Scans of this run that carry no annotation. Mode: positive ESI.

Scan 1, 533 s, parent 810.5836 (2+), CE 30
184.0732 999
524.3152 586
490.3284 517
525.3148 261
522.6377 173
526.3161 170
491.3332 167
812.5485 167
185.0754 161
162.0866 145
251.3014 137

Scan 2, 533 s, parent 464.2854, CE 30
217.1647 999
301.9557 992
206.8834 987
149.4220 943
50.5341 908

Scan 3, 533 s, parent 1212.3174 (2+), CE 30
184.0733 999
814.5416 537
632.4761 521
201.2015 345
631.4655 327
228.1962 317
612.3098 312
281.5886 301

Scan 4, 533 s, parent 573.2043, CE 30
169.2199 999
143.1079 992
104.9538 861
203.8257 823

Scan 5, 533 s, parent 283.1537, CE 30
155.7531 999
113.0754 961
94.0650 957
242.4875 894
70.4411 882
74.1912 846
183.8542 839

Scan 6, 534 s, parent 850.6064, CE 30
184.0731 999
792.5581 61

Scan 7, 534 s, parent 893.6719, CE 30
184.0744 999
714.8693 673
100.3157 486
103.3807 481

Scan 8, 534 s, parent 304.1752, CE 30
68.9588 999
100.9739 947
202.2521 906
241.9352 875

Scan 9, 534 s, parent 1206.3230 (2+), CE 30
184.0728 999
524.3192 281
1098.7080 207
677.4271 183
631.4686 182
458.6029 165
269.1998 146

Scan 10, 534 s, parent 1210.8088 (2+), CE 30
631.4694 999
814.5410 735
755.4608 550
632.4725 449
815.5392 335
756.4709 215
1982.6642 132
230.5910 127
497.1295 110

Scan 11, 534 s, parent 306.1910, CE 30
221.5150 999
154.6755 989
123.9221 844
295.7178 812
183.3406 787

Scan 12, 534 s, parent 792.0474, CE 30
184.0734 999
86.0963 29

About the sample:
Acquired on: Thermo Orbitrap ID-X Tribrid
Run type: pooled QC
Method: positive mode lipidomics, C18
This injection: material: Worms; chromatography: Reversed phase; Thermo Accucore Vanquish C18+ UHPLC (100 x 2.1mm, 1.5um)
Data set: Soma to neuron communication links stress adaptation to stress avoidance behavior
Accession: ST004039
